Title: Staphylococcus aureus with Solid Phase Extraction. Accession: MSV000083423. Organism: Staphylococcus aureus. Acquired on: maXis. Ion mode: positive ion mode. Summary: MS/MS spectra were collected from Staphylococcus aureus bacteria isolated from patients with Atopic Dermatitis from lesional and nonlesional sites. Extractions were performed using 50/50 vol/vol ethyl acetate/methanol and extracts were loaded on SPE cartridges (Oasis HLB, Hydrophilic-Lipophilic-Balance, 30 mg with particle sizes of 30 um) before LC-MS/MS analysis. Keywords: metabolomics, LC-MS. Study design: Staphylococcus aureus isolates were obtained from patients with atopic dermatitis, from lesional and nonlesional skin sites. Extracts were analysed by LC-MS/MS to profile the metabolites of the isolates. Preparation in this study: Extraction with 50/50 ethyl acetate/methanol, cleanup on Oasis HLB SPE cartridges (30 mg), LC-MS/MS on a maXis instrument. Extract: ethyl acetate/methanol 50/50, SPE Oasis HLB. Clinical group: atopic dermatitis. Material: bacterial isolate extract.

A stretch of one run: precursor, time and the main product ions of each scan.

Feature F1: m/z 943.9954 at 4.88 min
```text
943.9893 , 999
439.3474 , 159
292.9050 , 126
794.8430 , 112
195.1121 , 93
307.1906 , 84
778.9149 , 84
478.9300 , 82
264.8115 , 77
840.9062 , 77
337.1310 , 72
423.3600 , 70
395.0783 , 68
702.9955 , 68
289.0597 , 63
927.2719 , 63
941.5641 , 44
866.8660 , 30
```

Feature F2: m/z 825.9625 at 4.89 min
```text
825.9650 , 999
229.9176 , 138
269.1073 , 136
581.9342 , 117
789.9794 , 93
357.9284 , 89
329.8599 , 88
339.9011 , 83
470.8831 , 79
337.9041 , 77
539.9303 , 76
708.8785 , 74
391.9348 , 70
390.1717 , 69
659.9144 , 69
321.9167 , 67
821.3027 , 64
263.8956 , 62
```

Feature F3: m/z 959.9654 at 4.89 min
```text
959.9552 , 999
958.0123 , 451
274.9139 , 331
940.9672 , 253
812.6253 , 235
701.3444 , 189
707.1687 , 189
907.0175 , 184
825.9703 , 180
565.9553 , 170
891.0501 , 166
537.3477 , 161
185.1335 , 97
526.6770 , 87
654.1893 , 78
958.1381 , 74
311.7168 , 55
```

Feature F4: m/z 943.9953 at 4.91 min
```text
943.9933 , 999
311.2215 , 119
490.0310 , 87
942.3672 , 87
302.8171 , 85
450.8754 , 85
880.7631 , 81
410.8116 , 74
816.9624 , 74
845.0140 , 74
545.9548 , 72
941.4476 , 58
862.5922 , 56
924.7836 , 54
770.9728 , 52
879.0115 , 47
846.8700 , 45
```

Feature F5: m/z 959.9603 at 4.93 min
```text
959.9664 , 999
957.9951 , 307
430.7372 , 94
629.2968 , 94
953.7354 , 94
385.2088 , 84
503.9405 , 84
581.9316 , 82
601.9290 , 82
769.0904 , 82
900.0321 , 82
402.8153 , 79
852.7250 , 77
745.3624 , 70
445.9128 , 65
660.8485 , 62
637.0338 , 60
946.0320 , 60
```

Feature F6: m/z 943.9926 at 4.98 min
```text
943.9817 , 999
903.9992 , 94
271.9803 , 80
924.7671 , 71
559.2453 , 69
559.8636 , 65
472.9720 , 64
808.7141 , 64
331.9036 , 62
940.9728 , 62
325.1520 , 60
767.4779 , 58
887.3635 , 56
727.0354 , 54
619.9082 , 45
928.9462 , 36
770.1286 , 32
753.0338 , 26
```

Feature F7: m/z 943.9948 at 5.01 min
```text
943.9919 , 999
451.9253 , 59
601.7477 , 40
832.0620 , 32
921.9923 , 28
940.0536 , 27
503.1548 , 25
369.1707 , 24
529.0724 , 24
797.0179 , 21
812.4081 , 20
390.8099 , 19
654.6919 , 19
688.7139 , 13
```

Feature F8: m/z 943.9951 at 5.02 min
```text
943.9901 , 999
889.0286 , 104
922.0245 , 86
353.9833 , 66
452.4872 , 63
502.9124 , 63
739.9338 , 61
846.6321 , 55
565.9797 , 54
470.9573 , 53
509.2899 , 50
732.6686 , 50
823.1177 , 50
310.7919 , 47
147.0947 , 44
684.9470 , 32
879.2201 , 32
617.8582 , 31
```

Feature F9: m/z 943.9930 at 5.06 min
```text
943.9841 , 999
518.0610 , 88
254.8943 , 77
508.7820 , 75
607.2396 , 75
381.1718 , 71
459.1608 , 69
899.4036 , 69
400.9785 , 67
598.6647 , 65
778.2527 , 62
237.8094 , 50
799.0812 , 50
858.8405 , 32
```

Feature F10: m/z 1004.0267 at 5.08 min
```text
943.9860 , 999
944.9995 , 400
944.9196 , 214
248.0998 , 140
847.9809 , 136
943.8140 , 121
622.0333 , 112
213.1042 , 109
515.2275 , 96
659.0087 , 96
854.7823 , 96
945.9415 , 93
284.7841 , 87
638.2543 , 78
945.3094 , 78
939.2495 , 68
959.9465 , 65
507.6835 , 59
```

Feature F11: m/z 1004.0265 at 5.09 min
```text
943.9933 , 999
944.9975 , 329
946.0166 , 148
193.9745 , 120
629.0028 , 97
647.4648 , 97
549.0060 , 87
662.7433 , 82
327.0545 , 80
901.8436 , 72
859.0403 , 70
298.1079 , 65
944.9310 , 63
844.4339 , 59
947.9020 , 57
651.9131 , 55
643.6201 , 53
433.9426 , 49
```

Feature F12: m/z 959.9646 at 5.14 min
```text
959.9563 , 999
200.9468 , 143
339.9508 , 133
301.0308 , 104
825.9683 , 101
362.9291 , 94
657.9712 , 94
705.3015 , 84
957.9648 , 71
950.2072 , 42
707.2330 , 36
```

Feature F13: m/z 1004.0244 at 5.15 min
```text
943.9792 , 999
945.0195 , 243
624.0345 , 233
281.1036 , 183
643.3737 , 166
943.8761 , 166
449.9874 , 146
502.6714 , 146
716.7587 , 146
944.9822 , 146
922.9695 , 127
945.9998 , 110
176.1060 , 107
219.0437 , 107
944.9195 , 107
508.1313 , 103
716.2578 , 97
347.1765 , 87
```

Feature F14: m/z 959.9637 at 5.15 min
```text
959.9698 , 999
958.0004 , 388
461.4022 , 207
747.9991 , 207
353.9004 , 194
730.0839 , 181
858.9856 , 181
814.9859 , 177
302.9603 , 160
459.0583 , 160
475.2701 , 156
956.7591 , 126
919.8480 , 118
249.0905 , 110
689.2881 , 97
826.9756 , 84
941.0076 , 55
```

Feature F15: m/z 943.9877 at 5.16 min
```text
943.9860 , 999
921.2144 , 89
941.2801 , 72
920.2377 , 65
218.0832 , 56
333.8975 , 53
539.7870 , 45
930.3265 , 44
870.8776 , 41
643.9189 , 39
660.0475 , 39
320.9399 , 36
718.6389 , 30
885.9280 , 30
904.1750 , 22
```

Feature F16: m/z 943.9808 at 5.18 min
```text
327.9970 , 999
309.0921 , 933
611.0321 , 933
643.2636 , 799
744.4681 , 719
331.0004 , 666
189.9515 , 653
580.2450 , 612
775.0479 , 586
391.1221 , 573
738.2776 , 546
922.0480 , 453
527.0900 , 426
383.0129 , 360
454.9397 , 320
522.1338 , 293
583.1249 , 266
921.7532 , 240
```

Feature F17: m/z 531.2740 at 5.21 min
```text
119.0839 , 999
531.2738 , 231
133.0652 , 218
263.1276 , 210
397.1960 , 104
120.0865 , 92
235.1449 , 65
307.1198 , 42
398.2048 , 42
118.0839 , 41
243.0934 , 38
236.1482 , 34
279.1194 , 32
135.0837 , 28
411.1824 , 26
253.1531 , 24
91.0491 , 23
265.1367 , 23
```

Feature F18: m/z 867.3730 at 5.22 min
```text
453.1664 , 999
454.1710 , 226
455.1758 , 132
```

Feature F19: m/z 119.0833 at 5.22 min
```text
119.0842 , 999
118.0885 , 111
119.1243 , 49
```

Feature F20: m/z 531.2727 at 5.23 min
```text
119.0853 , 999
531.2806 , 479
133.0620 , 197
397.2053 , 156
263.1270 , 122
307.1160 , 100
120.0902 , 98
417.1972 , 98
120.0630 , 84
217.1239 , 77
228.9794 , 76
157.0504 , 71
309.1168 , 68
411.1649 , 68
111.0325 , 66
93.0329 , 58
118.0866 , 52
119.0603 , 52
```

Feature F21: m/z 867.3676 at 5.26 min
```text
453.1661 , 999
454.1633 , 348
456.1671 , 240
421.2200 , 118
455.1809 , 115
455.1443 , 111
157.9345 , 89
453.1157 , 87
805.9167 , 63
726.0718 , 50
641.0170 , 40
```

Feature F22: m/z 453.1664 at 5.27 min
```text
453.1657 , 999
158.0280 , 185
285.9286 , 121
416.0363 , 115
450.2740 , 91
262.1088 , 82
392.8022 , 76
```

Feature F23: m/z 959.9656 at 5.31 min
```text
959.9661 , 999
958.0047 , 156
415.2072 , 103
854.9751 , 101
939.9935 , 99
247.1296 , 88
712.2275 , 74
957.0439 , 74
366.9465 , 72
915.0683 , 71
920.9324 , 71
365.0701 , 65
957.9573 , 61
901.9933 , 57
442.7773 , 51
593.1486 , 50
331.1448 , 48
391.1594 , 48
```

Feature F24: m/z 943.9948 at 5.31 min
```text
943.9960 , 999
622.0219 , 84
614.0290 , 82
324.1328 , 66
732.9649 , 51
387.0722 , 44
800.4490 , 42
940.4988 , 40
927.6823 , 35
941.4514 , 35
```

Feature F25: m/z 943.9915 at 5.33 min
```text
943.9919 , 999
691.4385 , 62
525.9371 , 51
482.8328 , 46
155.1002 , 42
894.0686 , 41
573.1351 , 40
283.8287 , 39
718.8165 , 36
708.6577 , 33
741.5446 , 31
845.0005 , 25
879.9860 , 25
387.8628 , 24
```

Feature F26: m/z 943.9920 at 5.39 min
```text
943.9963 , 999
471.2809 , 118
401.8394 , 111
297.1873 , 108
249.9221 , 99
366.1462 , 86
310.8502 , 84
588.9899 , 79
526.8743 , 77
568.3785 , 66
660.3576 , 56
```

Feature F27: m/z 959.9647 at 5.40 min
```text
959.9645 , 999
957.9812 , 440
856.0035 , 220
456.2064 , 196
263.9035 , 182
401.1841 , 182
958.1553 , 172
756.8203 , 134
601.9556 , 130
879.5601 , 130
309.1714 , 117
955.5117 , 72
746.1295 , 65
957.8342 , 65
915.0522 , 45
```

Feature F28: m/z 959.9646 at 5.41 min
```text
959.9609 , 999
169.9505 , 202
808.9349 , 202
957.9874 , 185
539.7442 , 178
197.1339 , 167
937.8535 , 160
112.0457 , 143
657.9652 , 136
447.8987 , 129
242.1826 , 122
827.9781 , 118
883.0723 , 104
956.5350 , 90
881.9662 , 84
273.1526 , 66
634.7198 , 63
567.8334 , 59
```

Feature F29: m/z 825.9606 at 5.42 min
```text
825.9642 , 999
316.2939 , 196
694.9866 , 146
379.9504 , 143
264.8771 , 138
337.9094 , 138
769.5244 , 126
268.8987 , 123
263.9125 , 121
259.9388 , 109
439.9907 , 109
822.0369 , 109
220.9178 , 98
312.8914 , 93
748.6636 , 93
783.8880 , 93
243.8975 , 90
675.9658 , 90
```

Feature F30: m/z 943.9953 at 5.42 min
```text
943.9961 , 999
308.8682 , 97
243.1004 , 90
658.9529 , 83
768.6893 , 65
604.9181 , 62
816.9713 , 62
771.9725 , 51
241.8879 , 44
799.2932 , 39
645.4946 , 32
882.8323 , 28
```
